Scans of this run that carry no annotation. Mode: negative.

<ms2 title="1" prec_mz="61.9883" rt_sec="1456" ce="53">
<masses>61.9883</masses>
<heights>1.00</heights>
</ms2>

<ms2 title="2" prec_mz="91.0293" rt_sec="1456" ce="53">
<masses>53.9298 53.9780 56.9624 63.8894 91.0295</masses>
<heights>0.29 0.28 0.23 0.26 1.00</heights>
</ms2>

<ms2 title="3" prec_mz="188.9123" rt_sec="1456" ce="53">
<masses>54.6507 66.2389 77.6986 82.8058 87.0094 143.9788</masses>
<heights>0.26 0.32 0.34 0.37 1.00 0.37</heights>
</ms2>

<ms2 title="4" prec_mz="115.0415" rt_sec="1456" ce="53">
<masses>55.5695 58.0061 60.8696 62.5330 64.6229 69.7035 79.3026 89.7848 111.1870</masses>
<heights>0.78 1.00 0.77 0.85 0.82 0.83 0.84 0.91 0.96</heights>
</ms2>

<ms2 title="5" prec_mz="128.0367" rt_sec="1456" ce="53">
<masses>56.8319 61.3057 62.1538 71.9870 78.6341 101.0246 110.4759 128.0367</masses>
<heights>0.48 0.46 0.52 0.47 0.51 0.45 0.52 1.00</heights>
</ms2>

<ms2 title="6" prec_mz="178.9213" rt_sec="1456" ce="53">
<masses>50.5865 53.7308 57.9755 65.2121 68.1419 130.1559 170.3939</masses>
<heights>0.74 0.80 1.00 1.00 0.94 0.95 0.90</heights>
</ms2>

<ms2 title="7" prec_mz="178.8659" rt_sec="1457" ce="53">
<masses>53.1137 57.9755 66.0751 69.6253 78.5907 97.9486 108.6079 111.6904</masses>
<heights>0.59 1.00 0.57 0.60 0.61 0.63 0.60 0.74</heights>
</ms2>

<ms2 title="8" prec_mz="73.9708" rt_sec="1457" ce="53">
<masses>50.8827 54.5079 57.2411 59.8333</masses>
<heights>0.92 1.00 0.86 0.97</heights>
</ms2>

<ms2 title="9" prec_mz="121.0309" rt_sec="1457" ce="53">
<masses>52.0551 61.0519 62.9318 121.0308</masses>
<heights>0.14 0.15 0.14 1.00</heights>
</ms2>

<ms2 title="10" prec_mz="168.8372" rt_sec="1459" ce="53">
<masses>58.2052 59.0952 77.4217 79.0638 115.4639 168.8374</masses>
<heights>0.11 0.11 0.13 0.15 0.13 1.00</heights>
</ms2>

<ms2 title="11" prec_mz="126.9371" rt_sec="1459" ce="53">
<masses>70.8438 72.0276 82.9463 87.9374 99.2324 108.3993</masses>
<heights>0.41 0.46 1.00 0.47 0.47 0.49</heights>
</ms2>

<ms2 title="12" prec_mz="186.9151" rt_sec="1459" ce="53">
<masses>87.0094 115.0225 157.0071 165.8764</masses>
<heights>1.00 0.46 0.30 0.32</heights>
</ms2>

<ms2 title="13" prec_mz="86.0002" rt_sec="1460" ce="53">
<masses>50.9478 65.1995 86.0000</masses>
<heights>0.31 0.39 1.00</heights>
</ms2>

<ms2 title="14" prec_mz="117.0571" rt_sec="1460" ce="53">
<masses>73.0295 91.9745 99.9271 117.0559</masses>
<heights>0.68 0.60 1.00 0.59</heights>
</ms2>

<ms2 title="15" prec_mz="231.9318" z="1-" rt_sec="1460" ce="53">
<masses>86.5861 87.6787 88.3151 91.8916 116.1363 169.1996</masses>
<heights>0.81 0.85 0.86 0.84 1.00 0.93</heights>
</ms2>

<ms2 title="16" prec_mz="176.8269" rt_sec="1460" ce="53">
<masses>60.2898 60.6147 79.1287 89.7779 91.9775 92.9660 99.1658 109.2161 148.4546 176.8279</masses>
<heights>0.48 0.43 0.44 0.47 0.50 0.48 0.46 0.46 0.53 1.00</heights>
</ms2>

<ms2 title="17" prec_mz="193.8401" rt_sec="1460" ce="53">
<masses>57.9754 63.4219 74.0283 88.1060 93.6358 109.4330 139.5341 139.7443 173.4027 189.5979</masses>
<heights>1.00 0.15 0.15 0.14 0.18 0.15 0.23 0.15 0.17 0.19</heights>
</ms2>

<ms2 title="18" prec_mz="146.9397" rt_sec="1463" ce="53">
<masses>50.2392 56.5193 61.9882 68.5452 87.9259 101.1219 106.7699</masses>
<heights>0.04 0.05 1.00 0.05 0.06 0.05 0.06</heights>
</ms2>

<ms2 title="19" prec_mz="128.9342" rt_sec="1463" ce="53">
<masses>75.7827 84.9438 91.9766</masses>
<heights>0.74 1.00 0.98</heights>
</ms2>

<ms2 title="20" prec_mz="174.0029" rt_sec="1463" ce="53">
<masses>55.4941 56.5301 61.9883 81.7709 86.5448</masses>
<heights>0.08 0.08 1.00 0.11 0.08</heights>
</ms2>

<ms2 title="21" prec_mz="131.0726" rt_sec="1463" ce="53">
<masses>52.5544 53.7137 56.6428 58.0507 61.7188 76.1745 80.4825 85.0667 131.0729</masses>
<heights>0.38 0.36 0.34 0.37 0.33 0.38 0.45 1.00 0.75</heights>
</ms2>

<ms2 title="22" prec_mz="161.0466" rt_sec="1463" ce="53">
<masses>73.0298 91.9756 131.8633</masses>
<heights>0.52 1.00 0.62</heights>
</ms2>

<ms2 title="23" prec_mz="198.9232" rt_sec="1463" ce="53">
<masses>53.5989 54.8709 59.2033 68.7232 71.1308 90.5815 100.8746 125.0075</masses>
<heights>0.78 0.87 0.80 0.76 0.82 1.00 0.85 0.96</heights>
</ms2>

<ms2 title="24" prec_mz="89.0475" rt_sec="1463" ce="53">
<masses>71.0139 72.9933 87.0091</masses>
<heights>1.00 0.15 0.47</heights>
</ms2>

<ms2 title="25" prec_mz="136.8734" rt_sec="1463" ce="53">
<masses>50.2065 57.5417 63.1696 67.5687 88.9059 93.0354 130.4711</masses>
<heights>0.17 0.15 0.17 0.15 0.16 1.00 0.20</heights>
</ms2>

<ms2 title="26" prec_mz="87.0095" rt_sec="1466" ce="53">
<masses>51.9963 57.8239 61.4768 75.9996 80.4283 87.0092</masses>
<heights>0.22 0.23 0.22 0.23 0.23 1.00</heights>
</ms2>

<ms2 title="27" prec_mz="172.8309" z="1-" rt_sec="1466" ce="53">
<masses>59.8123 61.3176 75.4409 78.2409 83.4204 117.2725 118.2673 172.8317</masses>
<heights>0.14 0.13 0.13 0.13 0.11 0.14 0.13 1.00</heights>
</ms2>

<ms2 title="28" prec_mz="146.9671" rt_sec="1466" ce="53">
<masses>61.9883 87.9260 89.0252 124.0991</masses>
<heights>1.00 0.09 0.12 0.08</heights>
</ms2>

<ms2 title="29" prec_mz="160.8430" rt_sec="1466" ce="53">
<masses>55.9109 59.0136 85.0302 160.8431</masses>
<heights>0.17 0.22 0.19 1.00</heights>
</ms2>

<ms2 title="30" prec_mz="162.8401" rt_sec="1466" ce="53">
<masses>52.7953 55.7573 57.6034 58.2621 64.9924 92.5986 133.6187 162.8407</masses>
<heights>0.32 0.34 0.34 0.44 0.37 0.44 0.52 1.00</heights>
</ms2>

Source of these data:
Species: Rattus norvegicus
Instrument: Thermo Q Exactive Orbitrap
Preparation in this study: Serum (100 µL) extracted with cold methanol/acetone/acetonitrile (1:1:1), dried, reconstituted in methanol/acetonitrile; ZIC-HILIC LC-HRMS on Q Exactive Orbitrap, data-dependent MS2, Compound Discoverer.
Material: serum
Treatment: fluoxetine
Health: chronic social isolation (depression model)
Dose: 15 mg/kg/day
Time: 3 weeks treatment
Dataset: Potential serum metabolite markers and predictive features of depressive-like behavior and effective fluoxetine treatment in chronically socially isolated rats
